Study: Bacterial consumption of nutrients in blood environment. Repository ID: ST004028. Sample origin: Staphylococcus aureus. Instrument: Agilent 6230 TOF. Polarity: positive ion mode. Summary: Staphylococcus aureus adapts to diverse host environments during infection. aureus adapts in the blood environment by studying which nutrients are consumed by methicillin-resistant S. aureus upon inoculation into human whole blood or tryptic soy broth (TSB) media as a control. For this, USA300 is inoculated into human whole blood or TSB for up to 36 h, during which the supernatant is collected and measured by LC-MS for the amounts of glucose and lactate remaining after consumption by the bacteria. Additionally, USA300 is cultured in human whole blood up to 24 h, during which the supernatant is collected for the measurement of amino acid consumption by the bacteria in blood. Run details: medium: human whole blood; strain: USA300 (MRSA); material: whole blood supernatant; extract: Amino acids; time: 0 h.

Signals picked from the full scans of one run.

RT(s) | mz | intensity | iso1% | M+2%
926 | 199.130 | 7.7e3 | - | -
927 | 266.147 | 7.9e3 | - | -
928 | 171.092 | 1.6e4 | - | -
928 | 305.126 | 8.5e3 | - | -
929 | 307.136 | 8.4e3 | - | -
931 | 213.057 | 3.0e4 | - | -
931 | 238.116 | 9.5e3 | - | -
931 | 232.105 | 9.5e3 | - | -
932 | 249.103 | 1.3e4 | - | -
937 | 232.104 | 1.1e4 | - | -
939 | 223.091 | 1.5e4 | - | -
939 | 112.553 | 1.4e4 | - | -
939 | 252.020 | 1.3e4 | - | -
939 | 192.060 | 1.2e4 | - | -
939 | 192.096 | 8.0e3 | - | -
940 | 153.073 | 1.0e4 | - | -
940 | 293.042 | 7.9e3 | - | -
941 | 313.996 | 1.4e4 | - | -
941 | 175.030 | 1.4e4 | - | -
941 | 327.076 | 1.1e4 | - | -
941 | 172.087 | 9.4e3 | - | -
941 | 189.061 | 8.2e3 | - | -
942 | 127.032 | 4.7e4 | - | -
942 | 127.069 | 3.5e4 | - | -
942 | 246.068 | 2.2e4 | - | -
942 | 246.121 | 1.3e4 | - | -
942 | 302.969 | 1.0e4 | - | -
942 | 305.118 | 1.0e4 | - | -
942 | 272.966 | 9.8e3 | - | -
943 | 132.081 | 3.2e4 | - | -
943 | 76.035 | 2.1e4 | - | -
943 | 295.210 | 1.6e4 | - | -
943 | 112.553 | 1.5e4 | - | -
943 | 293.171 | 1.3e4 | - | -
943 | 236.088 | 1.2e4 | - | -
943 | 399.247 | 7.7e3 | - | -
944 | 217.044 | 2.1e4 | - | -
944 | 205.054 | 1.6e4 | - | -
944 | 149.578 | 1.3e4 | - | -
944 | 184.550 | 1.2e4 | - | -
945 | 228.097 | 3.1e4 | - | -
945 | 199.022 | 3.0e4 | - | -
945 | 182.102 | 2.3e4 | - | -
945 | 315.029 | 1.2e4 | - | -
945 | 113.048 | 9.2e3 | - | -
946 | 200.028 | 1.4e4 | - | -
946 | 56.975 | 1.3e4 | - | -
946 | 272.088 | 1.2e4 | - | -
946 | 285.097 | 1.1e4 | - | -
946 | 249.091 | 1.1e4 | - | -
946 | 133.560 | 7.8e3 | - | -
947 | 231.108 | 3.9e4 | - | -
947 | 302.969 | 1.2e4 | - | -
947 | 104.057 | 1.1e4 | - | -
947 | 279.095 | 1.0e4 | - | -
947 | 147.005 | 7.9e3 | - | -
948 | 203.061 | 2.1e4 | - | -
948 | 262.095 | 1.2e4 | - | -
948 | 232.102 | 1.2e4 | - | -
948 | 352.957 | 8.4e3 | - | -
950 | 179.540 | 1.0e4 | - | -
950 | 273.080 | 9.8e3 | - | -
951 | 233.058 | 1.7e4 | - | -
951 | 335.037 | 1.3e4 | - | -
951 | 171.073 | 1.2e4 | - | -
951 | 251.110 | 8.3e3 | - | -
952 | 271.099 | 1.7e4 | - | -
954 | 143.063 | 4.2e4 | - | -
954 | 215.107 | 1.8e4 | - | -
954 | 142.075 | 1.0e4 | - | -
955 | 246.061 | 2.4e4 | - | -
955 | 262.091 | 1.2e4 | - | -
956 | 233.112 | 1.2e4 | - | -
956 | 235.165 | 8.1e3 | - | -
957 | 305.111 | 1.3e4 | - | -
957 | 319.137 | 7.8e3 | - | -
958 | 144.119 | 1.6e4 | - | -
959 | 315.029 | 9.5e3 | - | -
959 | 203.099 | 9.3e3 | - | -
960 | 307.121 | 1.2e4 | - | -
960 | 337.053 | 1.2e4 | - | -
960 | 272.092 | 1.0e4 | - | -
960 | 321.028 | 8.8e3 | - | -
961 | 285.097 | 1.1e4 | - | -
961 | 219.057 | 9.5e3 | - | -
963 | 241.097 | 3.4e4 | - | -
963 | 249.093 | 1.1e4 | - | -
965 | 200.023 | 1.6e4 | - | -
965 | 179.541 | 8.0e3 | - | -
966 | 271.104 | 2.0e4 | - | -
966 | 171.078 | 1.2e4 | - | -
966 | 236.093 | 9.4e3 | - | -
967 | 279.090 | 1.3e4 | - | -
968 | 321.025 | 8.1e3 | - | -
968 | 192.098 | 7.7e3 | - | -
969 | 172.083 | 9.4e3 | - | -
970 | 291.094 | 1.2e4 | - | -
972 | 113.045 | 8.2e3 | - | -
973 | 322.184 | 1.8e4 | - | -
973 | 302.973 | 8.8e3 | - | -
973 | 216.078 | 7.9e3 | - | -
974 | 142.073 | 9.9e3 | - | -
975 | 223.091 | 1.2e4 | - | -
976 | 159.005 | 2.1e4 | - | -
978 | 251.108 | 9.3e3 | - | -
979 | 171.073 | 1.1e4 | - | -
979 | 113.048 | 8.1e3 | - | -
981 | 176.141 | 8.2e3 | - | -
982 | 159.009 | 2.3e4 | - | -
982 | 249.087 | 1.0e4 | - | -
982 | 321.028 | 8.2e3 | - | -
983 | 305.113 | 1.1e4 | - | -
984 | 232.103 | 1.0e4 | - | -
985 | 233.057 | 1.6e4 | - | -
985 | 188.058 | 1.6e4 | - | -
985 | 233.110 | 1.1e4 | - | -
985 | 251.112 | 1.1e4 | - | -
985 | 142.073 | 8.5e3 | - | -
986 | 336.323 | 8.0e3 | - | -
987 | 196.094 | 1.8e4 | - | -
988 | 175.028 | 9.4e3 | - | -
989 | 229.053 | 1.7e4 | - | -
989 | 172.083 | 8.6e3 | - | -
989 | 189.059 | 7.8e3 | - | -
990 | 319.136 | 7.9e3 | - | -
991 | 213.058 | 4.9e4 | - | -
991 | 246.060 | 2.2e4 | - | -
991 | 307.120 | 1.1e4 | - | -
991 | 216.075 | 9.0e3 | - | -
991 | 104.059 | 8.1e3 | - | -
992 | 199.078 | 1.1e4 | - | -
993 | 223.098 | 1.4e4 | - | -
994 | 216.080 | 8.2e3 | - | -
995 | 178.122 | 1.0e4 | - | -
996 | 246.063 | 2.0e4 | - | -
996 | 520.342 | 8.4e3 | - | -
997 | 287.092 | 1.6e4 | - | -
997 | 232.104 | 1.2e4 | - | -
997 | 335.036 | 1.1e4 | - | -
998 | 203.062 | 2.0e4 | - | -
998 | 216.078 | 8.7e3 | - | -
999 | 315.030 | 9.0e3 | - | -
1000 | 305.111 | 1.2e4 | - | -
1000 | 262.091 | 1.2e4 | - | -
1000 | 249.092 | 1.0e4 | - | -
1001 | 212.098 | 7.9e3 | - | -
1002 | 232.101 | 1.1e4 | - | -
1002 | 113.047 | 9.0e3 | - | -
1003 | 249.088 | 9.8e3 | - | -
1003 | 276.084 | 9.1e3 | - | -
1003 | 175.031 | 8.8e3 | - | -
1004 | 233.072 | 1.6e4 | - | -
1004 | 294.013 | 8.7e3 | - | -
1005 | 223.095 | 1.6e4 | - | -
1005 | 270.112 | 1.2e4 | - | -
1006 | 302.971 | 9.3e3 | - | -
1006 | 147.002 | 8.0e3 | - | -
1007 | 228.096 | 2.8e4 | - | -
1007 | 248.083 | 1.4e4 | - | -
1009 | 249.092 | 9.8e3 | - | -
1010 | 142.072 | 9.6e3 | - | -
1010 | 252.992 | 8.2e3 | - | -
1011 | 295.212 | 1.7e4 | - | -
1011 | 221.067 | 1.2e4 | - | -
1012 | 127.043 | 3.9e4 | - | -
1012 | 293.173 | 1.3e4 | - | -
1012 | 189.061 | 7.9e3 | - | -
1013 | 233.075 | 1.4e4 | - | -
1013 | 337.054 | 1.1e4 | - | -
1013 | 191.060 | 8.3e3 | - | -
1014 | 171.079 | 1.1e4 | - | -
1015 | 159.008 | 2.1e4 | - | -
1015 | 237.106 | 1.5e4 | - | -
1015 | 178.119 | 1.0e4 | - | -
1016 | 84.995 | 1.6e4 | - | -
1016 | 302.969 | 9.7e3 | - | -
1018 | 322.185 | 1.8e4 | - | -
1018 | 322.244 | 8.6e3 | - | -
1019 | 149.579 | 1.2e4 | - | -
1019 | 311.155 | 9.3e3 | - | -
1019 | 277.102 | 8.2e3 | - | -
1020 | 127.068 | 3.3e4 | - | -
1020 | 272.097 | 1.0e4 | - | -
1021 | 295.209 | 1.7e4 | - | -
1021 | 262.087 | 1.2e4 | - | -
1021 | 235.107 | 9.8e3 | - | -
1022 | 200.006 | 2.0e4 | - | -
1023 | 171.075 | 1.1e4 | - | -
1024 | 322.189 | 1.8e4 | - | -
1024 | 142.069 | 9.4e3 | - | -
1024 | 413.227 | 9.1e3 | - | -
1025 | 249.094 | 1.1e4 | - | -
1026 | 195.063 | 4.8e4 | - | -
1026 | 241.093 | 3.5e4 | - | -
1026 | 179.540 | 9.0e3 | - | -
1027 | 305.110 | 1.1e4 | - | -
1028 | 171.084 | 1.4e4 | - | -
1028 | 199.080 | 9.9e3 | - | -
1028 | 175.032 | 8.6e3 | - | -
1030 | 307.121 | 1.1e4 | - | -
1030 | 315.031 | 8.9e3 | - | -
1030 | 219.139 | 8.1e3 | - | -
1031 | 305.115 | 1.2e4 | - | -
1032 | 209.184 | 8.6e3 | - | -
1033 | 295.211 | 1.6e4 | - | -
1033 | 192.060 | 1.1e4 | - | -
1033 | 273.078 | 9.4e3 | - | -
1033 | 294.014 | 8.3e3 | - | -
1033 | 212.098 | 7.9e3 | - | -
1036 | 277.099 | 9.1e3 | - | -
1037 | 219.057 | 9.5e3 | - | -
1037 | 252.989 | 8.0e3 | - | -
1038 | 241.090 | 3.3e4 | - | -
1038 | 221.115 | 2.4e4 | - | -
1038 | 251.113 | 1.6e4 | - | -
1038 | 112.553 | 1.3e4 | - | -
1038 | 285.109 | 1.3e4 | - | -
1038 | 335.036 | 1.1e4 | - | -
1039 | 270.111 | 1.4e4 | - | -
1041 | 293.107 | 1.8e4 | - | -
1041 | 205.052 | 1.3e4 | - | -
1041 | 104.059 | 8.5e3 | - | -
1042 | 233.071 | 1.5e4 | - | -
1042 | 279.093 | 1.2e4 | - | -
1042 | 175.034 | 8.4e3 | - | -
1042 | 189.060 | 8.0e3 | - | -
1044 | 224.013 | 1.8e4 | - | -
1044 | 56.974 | 1.3e4 | - | -
1044 | 352.956 | 8.1e3 | - | -
1044 | 154.072 | 8.0e3 | - | -
1045 | 394.992 | 8.6e3 | - | -
1047 | 203.062 | 2.1e4 | - | -
1047 | 159.006 | 2.0e4 | - | -
1047 | 249.096 | 1.3e4 | - | -
1047 | 315.028 | 9.4e3 | - | -
1047 | 321.028 | 8.6e3 | - | -
1048 | 252.020 | 1.3e4 | - | -
1048 | 212.103 | 8.0e3 | - | -
1049 | 215.113 | 2.2e4 | - | -
1049 | 322.184 | 1.7e4 | - | -
1049 | 178.119 | 9.2e3 | - | -
1049 | 399.245 | 8.4e3 | - | -
1050 | 142.070 | 1.1e4 | - | -
1050 | 146.575 | 7.8e3 | - | -
1051 | 285.111 | 1.3e4 | - | -
1051 | 293.169 | 1.2e4 | - | -
1051 | 172.087 | 9.4e3 | - | -
1053 | 171.086 | 1.7e4 | - | -
1053 | 272.099 | 1.0e4 | - | -
1053 | 113.051 | 9.7e3 | - | -
1053 | 172.090 | 9.6e3 | - | -
1053 | 234.110 | 8.5e3 | - | -
1054 | 113.047 | 1.0e4 | - | -
1055 | 248.080 | 1.3e4 | - | -
1056 | 127.044 | 4.0e4 | - | -
1056 | 76.038 | 1.8e4 | - | -
1057 | 216.080 | 9.3e3 | - | -
1057 | 189.059 | 8.3e3 | - | -
1059 | 76.035 | 2.0e4 | - | -
1060 | 276.088 | 9.4e3 | - | -
1062 | 293.115 | 1.7e4 | - | -
1062 | 213.107 | 1.6e4 | - | -
1062 | 112.553 | 1.4e4 | - | -
1063 | 241.093 | 3.4e4 | - | -
1063 | 305.113 | 1.2e4 | - | -
1064 | 277.104 | 8.5e3 | - | -
1065 | 285.108 | 1.2e4 | - | -
1065 | 302.972 | 9.5e3 | - | -
1066 | 182.991 | 2.1e4 | - | -
1066 | 159.004 | 1.9e4 | - | -
1066 | 171.089 | 1.7e4 | - | -
1067 | 293.171 | 1.3e4 | - | -
1068 | 295.210 | 1.6e4 | - | -
1068 | 248.084 | 1.3e4 | - | -
1069 | 235.106 | 1.2e4 | - | -
1069 | 315.029 | 8.9e3 | - | -
1069 | 189.061 | 7.8e3 | - | -
1071 | 240.122 | 8.0e3 | - | -
1072 | 153.074 | 1.0e4 | - | -
1072 | 273.075 | 9.3e3 | - | -
1073 | 285.110 | 1.4e4 | - | -
1073 | 236.104 | 9.6e3 | - | -
1073 | 204.023 | 8.7e3 | - | -
1074 | 246.122 | 1.2e4 | - | -
1074 | 199.080 | 1.1e4 | - | -
1076 | 223.098 | 2.0e4 | - | -
1077 | 104.060 | 9.0e3 | - | -
1077 | 280.162 | 9.0e3 | - | -
1077 | 319.138 | 8.7e3 | - | -
1079 | 241.090 | 3.3e4 | - | -
1079 | 76.034 | 2.2e4 | - | -
1079 | 56.974 | 1.3e4 | - | -
1079 | 272.099 | 1.1e4 | - | -
1079 | 281.130 | 9.2e3 | - | -
1079 | 328.969 | 8.9e3 | - | -
1080 | 127.032 | 4.1e4 | - | -
1081 | 127.044 | 3.8e4 | - | -
1081 | 203.059 | 1.8e4 | - | -
1081 | 248.082 | 1.3e4 | - | -
1082 | 262.087 | 1.3e4 | - | -
1082 | 240.123 | 9.0e3 | - | -
1082 | 212.101 | 8.7e3 | - | -
1083 | 285.113 | 1.3e4 | - | -
1084 | 216.084 | 8.8e3 | - | -
1085 | 171.090 | 1.9e4 | - | -
1085 | 233.073 | 1.6e4 | - | -
1085 | 305.113 | 1.1e4 | - | -
1085 | 254.105 | 8.1e3 | - | -
1086 | 241.093 | 3.5e4 | - | -
1086 | 112.552 | 1.4e4 | - | -
1086 | 235.103 | 1.3e4 | - | -
1086 | 337.055 | 1.1e4 | - | -
1086 | 273.084 | 9.7e3 | - | -
1087 | 179.541 | 9.1e3 | - | -
1088 | 192.083 | 1.0e4 | - | -
1088 | 236.107 | 9.3e3 | - | -
1088 | 175.033 | 9.0e3 | - | -
1088 | 204.024 | 8.9e3 | - | -
1089 | 195.096 | 3.5e4 | - | -
1089 | 229.054 | 1.8e4 | - | -
1089 | 219.138 | 8.7e3 | - | -
1090 | 199.083 | 9.8e3 | - | -
1091 | 200.051 | 1.4e4 | - | -
1091 | 394.994 | 8.5e3 | - | -
1092 | 293.171 | 1.3e4 | - | -
1093 | 147.002 | 7.8e3 | - | -
1096 | 280.164 | 8.8e3 | - | -
1097 | 302.974 | 9.1e3 | - | -
1097 | 266.104 | 7.9e3 | - | -
1098 | 240.126 | 8.2e3 | - | -
1099 | 279.102 | 1.3e4 | - | -
1099 | 322.241 | 8.1e3 | - | -
1101 | 246.062 | 2.2e4 | - | -
1101 | 172.087 | 1.1e4 | - | -
1101 | 276.090 | 9.4e3 | - | -
1102 | 142.072 | 9.2e3 | - | -
1103 | 210.103 | 2.4e4 | - | -
1103 | 240.122 | 9.1e3 | - | -
1103 | 321.027 | 7.8e3 | - | -
1104 | 228.096 | 2.7e4 | - | -
1104 | 337.052 | 1.0e4 | - | -
1104 | 352.958 | 8.2e3 | - | -
1105 | 223.099 | 1.9e4 | - | -
1105 | 307.124 | 1.2e4 | - | -
1106 | 127.069 | 3.4e4 | - | -
1107 | 56.972 | 1.1e4 | - | -
1107 | 266.109 | 8.3e3 | - | -
1108 | 127.033 | 4.2e4 | - | -
1108 | 322.183 | 1.8e4 | - | -
1108 | 233.077 | 1.5e4 | - | -
1108 | 294.014 | 8.3e3 | - | -
1108 | 302.969 | 8.1e3 | - | -
1109 | 295.203 | 1.6e4 | - | -
1109 | 209.183 | 8.0e3 | - | -
1110 | 263.088 | 2.0e4 | - | -
1110 | 272.102 | 9.5e3 | - | -
1111 | 277.104 | 1.1e4 | - | -
1111 | 314.000 | 1.0e4 | - | -
1113 | 232.105 | 1.6e4 | - | -
1113 | 192.077 | 1.2e4 | - | -
1114 | 112.550 | 1.3e4 | - | -
1114 | 216.081 | 8.2e3 | - | -
1115 | 329.158 | 7.7e3 | - | -
1116 | 272.101 | 1.1e4 | - | -
1116 | 315.025 | 9.2e3 | - | -
1116 | 254.111 | 8.5e3 | - | -
1116 | 115.552 | 8.2e3 | - | -
1117 | 231.107 | 3.7e4 | - | -
1117 | 195.099 | 3.4e4 | - | -
1117 | 147.002 | 8.0e3 | - | -
1118 | 159.004 | 1.7e4 | - | -
1119 | 241.093 | 3.6e4 | - | -
1120 | 228.097 | 2.6e4 | - | -
1121 | 278.206 | 2.1e4 | - | -
1121 | 281.131 | 1.1e4 | - | -
1121 | 209.183 | 7.9e3 | - | -
1123 | 144.119 | 1.7e4 | - | -
1123 | 235.105 | 1.3e4 | - | -
1123 | 219.056 | 1.0e4 | - | -
1124 | 285.111 | 1.4e4 | - | -
1125 | 232.103 | 1.3e4 | - | -
1125 | 273.080 | 9.7e3 | - | -
1126 | 127.043 | 4.1e4 | - | -
1126 | 233.074 | 1.5e4 | - | -
1127 | 291.098 | 1.1e4 | - | -
1127 | 280.158 | 9.7e3 | - | -
1128 | 246.123 | 1.4e4 | - | -
1128 | 313.998 | 1.1e4 | - | -
1128 | 268.125 | 9.6e3 | - | -
1129 | 337.055 | 1.0e4 | - | -
1129 | 216.088 | 8.8e3 | - | -
1130 | 235.110 | 1.3e4 | - | -
1130 | 192.077 | 1.3e4 | - | -
1131 | 203.062 | 2.0e4 | - | -
1131 | 254.108 | 7.8e3 | - | -
1132 | 276.086 | 9.6e3 | - | -
1133 | 293.117 | 1.8e4 | - | -
1133 | 236.109 | 1.1e4 | - | -
1133 | 315.032 | 9.6e3 | - | -
1134 | 213.108 | 1.8e4 | - | -
